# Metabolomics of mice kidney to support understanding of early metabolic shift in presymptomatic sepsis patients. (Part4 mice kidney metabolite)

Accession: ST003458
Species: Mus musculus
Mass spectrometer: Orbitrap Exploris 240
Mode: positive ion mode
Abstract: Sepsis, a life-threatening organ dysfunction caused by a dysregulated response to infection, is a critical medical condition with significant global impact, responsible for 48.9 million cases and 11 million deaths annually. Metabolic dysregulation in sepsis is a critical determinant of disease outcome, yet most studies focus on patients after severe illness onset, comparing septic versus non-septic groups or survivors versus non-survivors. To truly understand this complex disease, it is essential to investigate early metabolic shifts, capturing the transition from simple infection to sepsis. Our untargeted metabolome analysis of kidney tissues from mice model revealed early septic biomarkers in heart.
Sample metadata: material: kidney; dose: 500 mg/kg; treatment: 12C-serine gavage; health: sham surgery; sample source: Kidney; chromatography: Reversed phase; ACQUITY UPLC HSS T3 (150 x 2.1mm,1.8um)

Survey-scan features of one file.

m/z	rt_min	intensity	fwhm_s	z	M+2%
606.828	6.44	5.2e5	3	2	-
317.147	6.44	5.1e5	3	-	-
791.938	6.44	4.6e5	3	-	-
584.345	6.44	3.9e5	2	-	-
578.990	6.44	3.8e5	3	3	-
430.209	6.44	3.2e5	3	-	-
844.132	6.44	2.9e5	4	-	-
695.392	6.44	2.8e5	3	-	-
474.259	6.44	2.7e5	3	-	-
672.720	6.44	2.4e5	3	-	-
698.891	6.44	2.0e5	3	-	-
302.207	6.45	1.8e6	5	1	-
564.344	6.45	1.8e6	3	3	-
281.150	6.45	9.5e5	3	-	-
632.012	6.45	9.1e5	3	3	-
504.259	6.45	7.9e5	3	-	-
423.760	6.45	6.3e5	3	-	-
528.292	6.45	5.5e5	3	-	-
202.180	6.45	5.1e5	3	-	-
683.028	6.45	5.0e5	3	3	-
719.893	6.45	3.5e5	3	-	-
613.331	6.45	3.5e5	4	2	-
81.070	6.45	3.4e5	3	-	-
649.307	6.45	3.2e5	2	2	-
686.391	6.45	2.2e5	3	-	-
202.107	6.47	1.9e6	3	-	-
216.123	6.47	1.7e6	3	-	-
272.089	6.47	1.4e6	3	-	-
760.767	6.47	7.7e5	2	3	-
423.509	6.47	7.0e5	3	-	-
694.341	6.47	6.6e5	3	2	-
537.295	6.47	6.3e5	2	-	-
526.833	6.47	6.1e5	3	-	-
756.946	6.47	4.7e5	3	-	-
583.377	6.47	4.6e5	6	2	-
609.334	6.47	3.7e5	3	-	-
795.778	6.47	3.6e5	3	-	-
618.346	6.47	3.3e5	5	2	-
550.333	6.47	2.8e5	3	-	-
771.705	6.47	2.4e5	3	-	-
421.258	6.47	2.3e5	4	-	-
536.307	6.48	9.0e5	3	-	-
806.393	6.48	7.6e5	3	-	-
419.244	6.48	7.2e5	3	-	-
744.892	6.48	6.7e5	3	2	-
786.397	6.48	6.5e5	3	3	-
805.163	6.48	5.8e5	3	-	-
749.984	6.48	5.4e5	3	-	-
750.184	6.48	4.6e5	3	-	-
522.794	6.48	3.3e5	3	-	-
750.385	6.48	3.1e5	3	-	-
599.344	6.48	2.8e5	3	-	-
600.824	6.48	2.8e5	3	2	-
806.993	6.48	2.6e5	3	-	-
499.270	6.48	2.5e5	4	-	-
526.303	6.48	2.5e5	3	-	-
389.589	6.48	2.0e5	5	-	-
249.127	6.49	1.7e6	3	-	-
267.168	6.49	1.5e6	3	-	-
573.817	6.49	1.4e6	3	2	-
86.096	6.49	1.0e6	3	-	-
587.345	6.49	8.5e5	3	2	-
649.870	6.49	7.9e5	3	2	-
474.293	6.49	7.7e5	3	-	-
784.085	6.49	7.1e5	3	3	-
721.397	6.49	7.1e5	3	2	-
371.228	6.49	7.0e5	3	-	-
806.593	6.49	6.9e5	3	-	-
117.070	6.49	6.9e5	4	-	-
676.682	6.49	6.6e5	3	3	-
766.400	6.49	6.4e5	3	2	-
588.566	6.49	5.4e5	3	-	-
567.291	6.49	5.0e5	3	3	-
205.084	6.49	4.5e5	3	-	-
496.275	6.49	4.5e5	3	-	-
588.315	6.49	3.6e5	3	-	-
625.324	6.49	3.4e5	4	-	-
728.563	6.49	3.4e5	3	-	-
359.229	6.49	3.3e5	5	-	-
652.699	6.49	2.6e5	3	-	-
728.361	6.49	2.4e5	5	3	-
596.333	6.49	2.3e5	3	-	-
812.481	6.50	1.1e6	3	2	-
841.423	6.50	7.5e5	3	3	-
334.179	6.50	7.3e5	8	-	-
430.263	6.50	5.9e5	3	-	-
680.822	6.50	3.9e5	3	2	-
433.581	6.50	3.8e5	3	-	-
631.320	6.50	2.0e5	3	-	-
489.310	6.51	1.2e6	2	-	-
285.124	6.51	1.1e6	3	-	-
839.004	6.51	9.4e5	3	2	-
430.244	6.51	7.5e5	3	-	-
420.757	6.51	6.8e5	3	-	-
646.319	6.51	6.7e5	3	-	-
373.281	6.51	6.7e5	2	-	-
104.053	6.51	6.4e5	3	-	-
781.151	6.51	5.9e5	2	3	-
566.999	6.51	5.8e5	3	3	-
470.298	6.51	5.5e5	3	-	-
